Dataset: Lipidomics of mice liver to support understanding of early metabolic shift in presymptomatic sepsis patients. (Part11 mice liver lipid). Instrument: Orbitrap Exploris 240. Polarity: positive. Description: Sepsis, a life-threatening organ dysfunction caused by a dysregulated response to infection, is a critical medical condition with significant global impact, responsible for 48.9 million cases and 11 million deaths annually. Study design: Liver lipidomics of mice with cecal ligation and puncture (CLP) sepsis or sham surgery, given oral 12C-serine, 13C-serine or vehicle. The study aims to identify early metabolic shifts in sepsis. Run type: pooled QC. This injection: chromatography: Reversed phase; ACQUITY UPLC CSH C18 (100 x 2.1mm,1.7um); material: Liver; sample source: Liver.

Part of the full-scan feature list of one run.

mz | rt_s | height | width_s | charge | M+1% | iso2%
241.215 | 33 | 1.2e6 | 3 | 2 | 32 | -
291.163 | 33 | 2.6e5 | 3 | - | - | -
241.204 | 33 | 7.7e5 | 3 | 2 | 22 | -
221.170 | 33 | 6.2e5 | 3 | - | - | -
441.333 | 33 | 2.9e5 | 3 | 1 | 29 | -
363.261 | 33 | 2.6e5 | 3 | - | - | -
265.196 | 33 | 1.7e5 | 3 | - | - | -
520.333 | 34 | 8.0e5 | 3 | - | - | -
265.112 | 34 | 7.9e5 | 3 | - | - | -
302.196 | 34 | 7.4e5 | 3 | 1 | 15 | -
564.359 | 34 | 6.1e5 | 3 | - | - | -
608.385 | 34 | 5.6e5 | 3 | 1 | 26 | -
768.537 | 34 | 5.5e5 | 3 | 1 | 52 | -
346.222 | 34 | 4.8e5 | 3 | - | - | -
237.181 | 34 | 4.0e5 | 2 | - | - | -
256.850 | 34 | 3.5e5 | 3 | 3 | 62 | -
652.411 | 34 | 3.4e5 | 3 | 1 | 46 | -
585.374 | 34 | 2.7e5 | 3 | - | - | -
696.437 | 34 | 2.2e5 | 3 | 1 | 41 | -
432.280 | 35 | 8.1e5 | 3 | - | - | -
388.254 | 35 | 8.0e5 | 3 | 1 | 24 | -
476.307 | 35 | 7.6e5 | 3 | - | - | -
344.227 | 35 | 5.4e5 | 3 | - | - | -
288.922 | 35 | 3.2e5 | 3 | - | - | -
327.201 | 35 | 3.0e5 | 3 | - | - | -
309.138 | 35 | 2.5e5 | 3 | - | - | -
300.217 | 35 | 2.0e6 | 3 | - | - | -
239.149 | 35 | 5.4e5 | 2 | - | - | -
526.361 | 36 | 1.2e6 | 2 | - | - | -
227.451 | 37 | 1.8e6 | 4 | - | - | -
240.113 | 37 | 1.7e6 | 4 | - | - | -
388.394 | 37 | 1.4e6 | 5 | - | - | -
217.106 | 38 | 1.1e6 | 4 | - | - | -
227.448 | 38 | 1.1e6 | 4 | - | - | -
241.093 | 38 | 1.1e6 | 4 | - | - | -
254.094 | 38 | 6.9e5 | 5 | - | - | -
309.227 | 38 | 1.4e6 | 2 | - | - | -
367.269 | 40 | 1.7e6 | 3 | - | - | -
384.296 | 40 | 1.4e6 | 3 | - | - | -
219.174 | 40 | 8.4e5 | 3 | - | - | -
442.337 | 41 | 1.1e6 | 3 | 1 | 21 | -
357.215 | 41 | 9.5e5 | 3 | 2 | 44 | -
219.102 | 41 | 6.6e5 | 3 | - | - | -
215.083 | 41 | 4.2e5 | 2 | - | - | -
228.196 | 42 | 4.4e5 | 3 | - | - | -
326.163 | 42 | 1.9e5 | 3 | - | - | -
267.001 | 43 | 1.9e6 | 3 | - | - | -
268.999 | 43 | 9.7e5 | 3 | - | - | -
477.380 | 44 | 1.1e6 | 3 | - | - | -
421.317 | 44 | 1.0e6 | 4 | - | - | -
627.385 | 44 | 8.9e5 | 4 | - | - | -
219.712 | 44 | 5.7e5 | 5 | - | - | -
219.095 | 44 | 4.5e5 | 4 | - | - | -
446.254 | 44 | 2.0e6 | 4 | 1 | 37 | -
299.121 | 44 | 1.9e6 | 3 | - | - | -
486.266 | 44 | 9.0e5 | 3 | - | - | -
483.647 | 44 | 5.0e5 | 6 | - | - | -
282.905 | 44 | 4.1e5 | 89 | - | - | -
297.133 | 44 | 3.3e5 | 4 | - | - | -
514.297 | 45 | 1.6e6 | 4 | - | - | -
203.086 | 45 | 1.6e6 | 4 | - | - | -
473.265 | 45 | 1.5e6 | 3 | - | - | -
724.966 | 45 | 1.1e6 | 3 | - | - | -
441.208 | 45 | 6.5e5 | 3 | - | - | -
277.107 | 45 | 6.1e5 | 3 | - | - | -
227.448 | 45 | 5.2e5 | 4 | - | - | -
483.249 | 45 | 4.2e5 | 3 | - | - | -
223.064 | 46 | 1.8e6 | 3 | - | - | -
325.027 | 46 | 1.6e6 | 3 | - | - | -
996.600 | 46 | 6.3e5 | 3 | 1 | 61 | -
513.301 | 46 | 4.6e5 | 3 | - | - | -
227.452 | 46 | 4.0e5 | 5 | - | - | -
217.123 | 46 | 3.4e5 | 5 | - | - | -
482.405 | 46 | 2.9e5 | 6 | - | - | -
498.804 | 46 | 1.3e6 | 4 | 2 | 55 | -
483.982 | 46 | 5.5e5 | 5 | 3 | 76 | -
725.468 | 47 | 5.5e5 | 6 | - | - | -
458.290 | 47 | 2.5e5 | 2 | - | - | -
228.269 | 47 | 2.5e5 | 3 | - | - | -
530.311 | 47 | 2.2e5 | 2 | - | - | -
232.928 | 48 | 2.5e5 | 73 | - | - | -
350.892 | 48 | 2.4e5 | 76 | - | - | -
377.167 | 48 | 1.9e5 | 3 | - | - | -
471.185 | 49 | 3.5e5 | 4 | 1 | 33 | -
455.785 | 49 | 2.2e5 | 4 | 2 | 65 | -
376.204 | 49 | 2.2e5 | 3 | - | - | -
910.563 | 49 | 2.0e5 | 4 | 1 | 50 | -
317.130 | 50 | 1.0e6 | 3 | 1 | 17 | -
362.188 | 50 | 5.2e5 | 3 | 1 | 23 | -
209.154 | 50 | 1.8e5 | 4 | - | - | -
253.180 | 51 | 3.5e5 | 3 | - | - | -
327.078 | 51 | 1.9e5 | 3 | - | - | -
288.290 | 52 | 1.2e6 | 6 | 1 | 18 | -
245.111 | 52 | 1.4e6 | 3 | 1 | 14 | 4
470.290 | 52 | 7.4e5 | 3 | 1 | 30 | -
361.201 | 52 | 2.6e5 | 4 | 1 | 28 | -
397.201 | 52 | 2.5e5 | 3 | - | - | -
414.228 | 52 | 2.4e5 | 3 | 1 | 23 | -
223.064 | 53 | 1.9e6 | 3 | - | - | -
297.082 | 53 | 6.1e5 | 3 | - | - | -
640.393 | 53 | 5.7e5 | 5 | 2 | 82 | -
337.075 | 53 | 5.5e5 | 3 | - | - | -
567.364 | 53 | 4.4e5 | 3 | 1 | 30 | -
299.062 | 53 | 3.8e5 | 3 | - | - | -
371.198 | 53 | 3.1e5 | 3 | 1 | 20 | -
225.043 | 53 | 3.1e5 | 3 | - | - | -
304.300 | 53 | 2.8e5 | 5 | 1 | 20 | -
353.049 | 53 | 2.4e5 | 3 | 1 | 27 | -
224.063 | 53 | 2.4e5 | 3 | - | - | -
225.060 | 53 | 1.9e5 | 3 | - | - | -
566.325 | 53 | 1.8e5 | 3 | - | - | -
506.267 | 54 | 7.6e5 | 3 | 1 | 34 | 28
433.178 | 54 | 7.1e5 | 3 | 1 | 25 | 27
266.150 | 54 | 5.9e5 | 3 | - | - | -
412.321 | 54 | 5.6e5 | 3 | 1 | 31 | 9
210.087 | 54 | 5.0e5 | 3 | - | - | -
542.324 | 54 | 3.8e5 | 3 | 1 | 29 | -
478.236 | 54 | 2.2e5 | 3 | - | - | -
704.515 | 54 | 2.1e5 | 5 | 1 | 34 | -
660.489 | 54 | 2.5e5 | 7 | 1 | 37 | -
478.322 | 55 | 7.9e5 | 3 | 1 | 35 | 7
616.463 | 55 | 2.8e5 | 8 | 1 | 40 | -
572.437 | 56 | 3.4e5 | 9 | 1 | 27 | -
518.324 | 57 | 3.7e5 | 5 | 1 | 30 | -
528.411 | 57 | 3.5e5 | 8 | 1 | 31 | -
338.305 | 57 | 1.8e5 | 3 | - | - | -
514.359 | 58 | 2.2e5 | 5 | 2 | 57 | -
492.346 | 58 | 3.0e5 | 3 | 2 | 64 | -
302.305 | 59 | 1.0e6 | 3 | 1 | 19 | -
470.333 | 59 | 3.9e5 | 3 | 2 | 72 | -
214.918 | 59 | 3.7e5 | 88 | - | - | -
922.629 | 59 | 2.9e5 | 3 | 1 | 44 | -
762.557 | 59 | 1.9e5 | 4 | 1 | 48 | -
590.322 | 59 | 1.1e6 | 3 | 1 | 30 | 12
280.264 | 59 | 7.6e5 | 3 | 1 | 28 | -
298.274 | 59 | 5.7e5 | 3 | 1 | 17 | -
878.604 | 59 | 5.5e5 | 3 | 1 | 39 | -
652.293 | 59 | 5.4e5 | 3 | 1 | 30 | -
448.319 | 59 | 4.7e5 | 3 | 2 | 40 | -
834.578 | 60 | 1.1e6 | 3 | 1 | 41 | -
850.543 | 60 | 5.7e5 | 5 | 1 | 49 | 14
426.306 | 60 | 2.8e5 | 3 | - | - | -
372.311 | 60 | 2.2e5 | 3 | 1 | 25 | -
718.531 | 60 | 2.1e5 | 4 | - | - | -
674.505 | 61 | 3.3e5 | 4 | 1 | 30 | -
425.775 | 61 | 2.6e5 | 7 | 2 | 61 | -
299.222 | 61 | 2.4e5 | 2 | - | - | -
344.280 | 61 | 2.3e5 | 3 | - | - | -
790.552 | 62 | 1.6e6 | 3 | 1 | 47 | 14
355.203 | 62 | 8.7e5 | 3 | 1 | 24 | -
472.342 | 62 | 8.2e5 | 4 | 1 | 35 | -
277.216 | 62 | 5.1e5 | 3 | - | - | -
428.293 | 62 | 4.1e5 | 2 | - | - | -
781.982 | 62 | 4.1e5 | 3 | 2 | 87 | -
548.275 | 62 | 3.6e5 | 3 | 1 | 35 | -
630.479 | 62 | 3.2e5 | 5 | 1 | 29 | -
564.240 | 62 | 3.0e5 | 3 | 1 | 33 | -
416.337 | 62 | 2.6e5 | 4 | - | - | -
385.274 | 62 | 2.1e5 | 4 | - | - | -
430.404 | 62 | 2.0e5 | 3 | - | - | -
521.657 | 62 | 1.8e5 | 6 | 3 | 118 | -
317.325 | 62 | 1.8e5 | 3 | - | - | -
566.322 | 63 | 7.2e5 | 3 | 1 | 25 | -
484.384 | 63 | 3.7e5 | 9 | - | - | -
398.326 | 63 | 3.6e5 | 3 | - | - | -
355.284 | 63 | 3.5e5 | 10 | 1 | 23 | -
586.453 | 63 | 3.4e5 | 5 | 1 | 38 | -
395.277 | 63 | 2.9e5 | 4 | - | - | -
418.353 | 63 | 2.9e5 | 11 | 1 | 31 | -
314.305 | 63 | 2.5e5 | 3 | - | - | -
628.292 | 63 | 2.2e5 | 3 | - | - | -
494.324 | 63 | 7.7e5 | 7 | 1 | 28 | -
440.358 | 63 | 4.4e5 | 5 | 1 | 29 | -
542.427 | 63 | 4.1e5 | 4 | 1 | 37 | -
355.070 | 64 | 6.8e5 | 3 | 1 | 21 | -
227.022 | 64 | 3.0e5 | 3 | - | - | -
427.068 | 65 | 2.0e6 | 4 | 1 | 36 | 27
570.356 | 65 | 2.0e6 | 3 | 1 | 36 | 7
202.078 | 65 | 1.6e6 | 5 | 1 | 13 | -
572.335 | 65 | 1.6e6 | 3 | 1 | 34 | -
448.342 | 65 | 1.5e6 | 3 | 1 | 26 | -
299.078 | 65 | 1.3e6 | 4 | 1 | 14 | -
225.043 | 65 | 9.6e5 | 4 | - | - | -
281.051 | 65 | 9.0e5 | 4 | 1 | 25 | 25
300.061 | 65 | 8.1e5 | 4 | - | - | -
224.063 | 65 | 8.0e5 | 3 | 1 | 10 | -
542.322 | 65 | 6.5e5 | 4 | 1 | 26 | -
225.061 | 65 | 6.4e5 | 3 | - | - | -
301.058 | 65 | 5.1e5 | 4 | - | - | -
396.332 | 65 | 4.2e5 | 4 | 1 | 26 | -
448.186 | 65 | 3.8e5 | 3 | 1 | 31 | -
203.086 | 65 | 3.6e5 | 5 | - | - | -
498.400 | 65 | 3.6e5 | 4 | 1 | 29 | -
604.293 | 65 | 2.8e5 | 4 | 1 | 29 | -
248.059 | 65 | 2.3e5 | 3 | - | - | -
420.154 | 65 | 2.1e5 | 5 | - | - | -
273.112 | 65 | 2.1e5 | 3 | - | - | -
524.275 | 65 | 5.6e5 | 3 | - | - | -
403.248 | 65 | 4.7e5 | 4 | 1 | 31 | -
540.239 | 65 | 4.5e5 | 3 | - | - | -
